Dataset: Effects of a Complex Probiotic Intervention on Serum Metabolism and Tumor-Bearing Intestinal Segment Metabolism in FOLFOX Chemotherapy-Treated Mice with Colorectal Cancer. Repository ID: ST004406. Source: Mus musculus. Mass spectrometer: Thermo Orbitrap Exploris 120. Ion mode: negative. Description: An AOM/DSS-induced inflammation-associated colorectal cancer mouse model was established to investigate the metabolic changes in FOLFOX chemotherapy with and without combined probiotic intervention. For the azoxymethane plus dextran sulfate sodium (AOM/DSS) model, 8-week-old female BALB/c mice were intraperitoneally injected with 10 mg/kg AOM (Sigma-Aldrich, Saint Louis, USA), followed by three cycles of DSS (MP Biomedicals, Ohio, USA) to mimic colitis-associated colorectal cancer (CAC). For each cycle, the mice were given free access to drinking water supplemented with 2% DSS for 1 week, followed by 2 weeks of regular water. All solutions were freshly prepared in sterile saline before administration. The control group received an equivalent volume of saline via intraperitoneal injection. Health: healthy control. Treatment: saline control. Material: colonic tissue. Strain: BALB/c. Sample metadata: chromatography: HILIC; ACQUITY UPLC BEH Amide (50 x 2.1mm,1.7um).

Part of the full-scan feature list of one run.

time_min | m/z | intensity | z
2.15 | 172.993 | 1.6e5 | -
2.16 | 201.124 | 7.3e5 | -
2.16 | 129.030 | 7.0e5 | -
2.16 | 285.170 | 6.3e5 | -
2.16 | 231.134 | 5.9e5 | -
2.16 | 86.024 | 4.0e5 | -
2.16 | 468.272 | 3.3e5 | 1
2.16 | 225.926 | 1.8e5 | -
2.16 | 235.108 | 1.8e5 | -
2.16 | 348.165 | 1.6e5 | -
2.18 | 202.987 | 4.5e5 | -
2.18 | 288.083 | 3.8e5 | -
2.18 | 187.009 | 3.8e5 | -
2.18 | 340.067 | 2.3e5 | -
2.18 | 229.144 | 1.5e5 | -
2.19 | 221.092 | 1.1e6 | 1
2.19 | 306.057 | 7.6e5 | 1
2.19 | 251.103 | 7.5e5 | 1
2.19 | 127.001 | 6.6e5 | -
2.19 | 328.039 | 3.9e5 | -
2.19 | 305.073 | 3.4e5 | -
2.19 | 142.975 | 2.4e5 | -
2.19 | 541.334 | 2.2e5 | -
2.19 | 305.056 | 2.2e5 | -
2.19 | 278.054 | 1.9e5 | -
2.19 | 573.153 | 1.5e5 | -
2.19 | 344.013 | 1.4e5 | -
2.19 | 510.157 | 1.4e5 | -
2.20 | 204.029 | 1.2e6 | 1
2.20 | 393.161 | 4.1e5 | -
2.20 | 330.166 | 3.6e5 | -
2.20 | 302.098 | 3.4e5 | -
2.20 | 142.050 | 2.4e5 | -
2.20 | 267.025 | 1.7e5 | -
2.21 | 259.012 | 4.4e5 | -
2.21 | 393.263 | 2.0e5 | 1
2.21 | 114.936 | 1.4e5 | -
2.22 | 273.065 | 3.5e5 | -
2.22 | 336.061 | 3.4e5 | -
2.22 | 290.059 | 3.1e5 | -
2.22 | 157.025 | 2.2e5 | -
2.23 | 119.946 | 3.3e5 | -
2.24 | 230.996 | 1.3e6 | 1
2.24 | 162.939 | 5.5e5 | -
2.24 | 255.046 | 2.3e5 | -
2.24 | 405.263 | 2.3e5 | 1
2.24 | 101.980 | 1.9e5 | -
2.26 | 294.994 | 1.8e5 | -
2.26 | 394.161 | 1.8e5 | -
2.26 | 486.269 | 1.7e5 | -
2.27 | 423.274 | 5.3e5 | 1
2.27 | 240.035 | 1.9e5 | -
2.27 | 172.097 | 1.7e5 | -
2.28 | 190.071 | 4.0e5 | -
2.29 | 249.090 | 6.6e5 | 1
2.29 | 143.991 | 4.8e5 | -
2.29 | 222.951 | 3.1e5 | -
2.29 | 206.974 | 2.6e5 | -
2.30 | 314.064 | 6.6e5 | 1
2.30 | 278.087 | 5.9e5 | 1
2.30 | 572.298 | 4.8e5 | 1
2.30 | 260.077 | 2.2e5 | -
2.30 | 319.113 | 1.4e5 | -
2.31 | 119.034 | 8.6e5 | -
2.31 | 570.282 | 3.2e5 | -
2.31 | 215.027 | 2.9e5 | -
2.31 | 236.991 | 1.9e5 | -
2.31 | 159.965 | 1.4e5 | -
2.32 | 544.266 | 1.0e6 | 1
2.32 | 220.082 | 8.5e5 | 1
2.32 | 231.134 | 5.5e5 | -
2.32 | 251.103 | 4.5e5 | -
2.32 | 280.103 | 3.8e5 | -
2.32 | 351.139 | 3.6e5 | -
2.32 | 242.051 | 2.4e5 | -
2.32 | 212.053 | 1.9e5 | -
2.32 | 647.318 | 1.9e5 | -
2.32 | 100.040 | 1.7e5 | -
2.32 | 288.039 | 1.4e5 | -
2.34 | 134.047 | 9.5e5 | -
2.34 | 643.287 | 7.1e5 | -
2.34 | 606.375 | 2.1e5 | -
2.34 | 604.360 | 1.7e5 | -
2.34 | 158.988 | 1.4e5 | -
2.35 | 578.344 | 9.8e5 | 1
2.35 | 117.055 | 3.7e5 | -
2.35 | 704.264 | 2.4e5 | 1
2.35 | 701.290 | 2.3e5 | -
2.35 | 480.271 | 2.3e5 | -
2.35 | 580.360 | 2.3e5 | -
2.35 | 212.022 | 2.1e5 | -
2.35 | 254.220 | 2.0e5 | -
2.35 | 600.328 | 1.8e5 | -
2.35 | 592.359 | 1.6e5 | -
2.35 | 720.239 | 1.5e5 | -
2.36 | 222.097 | 1.5e6 | 1
2.36 | 621.301 | 1.1e6 | 1
2.36 | 258.074 | 5.3e5 | -
2.36 | 520.266 | 4.9e5 | -
2.36 | 236.078 | 3.5e5 | -
2.36 | 288.048 | 2.8e5 | -
2.36 | 291.022 | 2.5e5 | -
2.36 | 576.329 | 2.3e5 | -
2.36 | 101.060 | 1.5e5 | -
2.36 | 306.996 | 1.4e5 | -
2.37 | 597.302 | 4.6e5 | 1
2.37 | 495.271 | 2.9e5 | -
2.37 | 552.329 | 2.8e5 | -
2.38 | 550.313 | 7.0e5 | 1
2.38 | 99.006 | 2.4e5 | -
2.38 | 251.014 | 2.1e5 | -
2.38 | 538.313 | 2.0e5 | -
2.39 | 166.036 | 1.7e6 | 1
2.39 | 595.287 | 5.6e5 | -
2.39 | 188.082 | 4.2e5 | -
2.39 | 229.032 | 2.6e5 | -
2.39 | 253.092 | 2.0e5 | -
2.39 | 494.251 | 1.4e5 | -
2.40 | 546.279 | 1.7e6 | 1
2.40 | 562.253 | 1.0e6 | 1
2.40 | 609.275 | 1.0e6 | 1
2.40 | 183.015 | 8.6e5 | -
2.40 | 625.248 | 7.3e5 | 1
2.40 | 349.099 | 3.7e5 | -
2.40 | 647.231 | 3.4e5 | -
2.40 | 606.288 | 2.8e5 | 1
2.40 | 631.257 | 2.7e5 | -
2.40 | 491.089 | 2.3e5 | -
2.40 | 622.265 | 2.2e5 | -
2.40 | 225.054 | 2.2e5 | -
2.40 | 197.042 | 1.8e5 | -
2.40 | 276.065 | 1.7e5 | -
2.40 | 290.066 | 1.5e5 | -
2.40 | 644.256 | 1.4e5 | -
2.41 | 464.198 | 3.2e5 | -
2.41 | 167.020 | 2.5e5 | -
2.41 | 401.202 | 2.2e5 | -
2.42 | 219.977 | 5.9e5 | -
2.42 | 510.282 | 5.2e5 | 1
2.42 | 203.999 | 3.5e5 | -
2.42 | 283.028 | 3.4e5 | 1
2.42 | 299.005 | 2.9e5 | -
2.44 | 215.082 | 1.4e5 | -
2.44 | 173.092 | 1.4e5 | -
2.45 | 496.266 | 1.0e6 | 1
2.45 | 681.321 | 6.4e5 | -
2.45 | 684.296 | 5.6e5 | -
2.45 | 266.084 | 4.4e5 | -
2.45 | 697.295 | 3.8e5 | -
2.45 | 700.269 | 2.9e5 | -
2.45 | 201.087 | 2.4e5 | -
2.45 | 207.138 | 1.5e5 | -
2.45 | 168.066 | 1.4e5 | -
2.46 | 597.302 | 1.9e6 | 1
2.46 | 201.124 | 1.1e6 | -
2.46 | 327.216 | 8.8e5 | 1
2.46 | 306.082 | 8.8e5 | 1
2.46 | 75.008 | 6.5e5 | -
2.46 | 329.232 | 5.6e5 | 1
2.46 | 272.061 | 5.5e5 | -
2.46 | 286.002 | 3.2e5 | -
2.46 | 404.061 | 2.6e5 | -
2.46 | 388.085 | 2.2e5 | -
2.46 | 309.057 | 2.0e5 | -
2.46 | 325.107 | 1.6e5 | -
2.46 | 325.034 | 1.4e5 | -
2.47 | 246.074 | 1.2e6 | 1
2.47 | 147.044 | 9.0e5 | -
2.47 | 262.048 | 6.3e5 | -
2.47 | 322.060 | 5.8e5 | -
2.47 | 585.302 | 4.7e5 | -
2.47 | 249.048 | 4.2e5 | -
2.47 | 485.117 | 2.9e5 | -
2.47 | 155.046 | 2.8e5 | -
2.47 | 351.131 | 2.2e5 | -
2.47 | 204.063 | 1.9e5 | -
2.47 | 427.118 | 1.6e5 | -
2.47 | 281.113 | 1.5e5 | -
2.48 | 565.174 | 1.8e6 | 1
2.48 | 364.086 | 1.7e6 | 1
2.48 | 601.150 | 1.2e6 | 1
2.48 | 380.060 | 1.1e6 | 1
2.48 | 367.060 | 9.8e5 | -
2.48 | 383.034 | 6.0e5 | -
2.48 | 587.156 | 5.5e5 | -
2.48 | 469.143 | 4.0e5 | -
2.48 | 146.045 | 3.8e5 | -
2.48 | 447.162 | 3.2e5 | -
2.48 | 462.062 | 2.8e5 | -
2.48 | 318.060 | 2.8e5 | -
2.48 | 440.072 | 2.5e5 | -
2.48 | 424.094 | 2.3e5 | -
2.48 | 446.090 | 2.2e5 | -
2.48 | 465.037 | 2.0e5 | -
2.48 | 650.152 | 2.0e5 | -
2.48 | 340.042 | 1.8e5 | -
2.48 | 493.107 | 1.4e5 | -
2.49 | 160.061 | 1.6e6 | -
2.49 | 719.177 | 7.9e5 | 1
2.49 | 458.067 | 4.7e5 | -
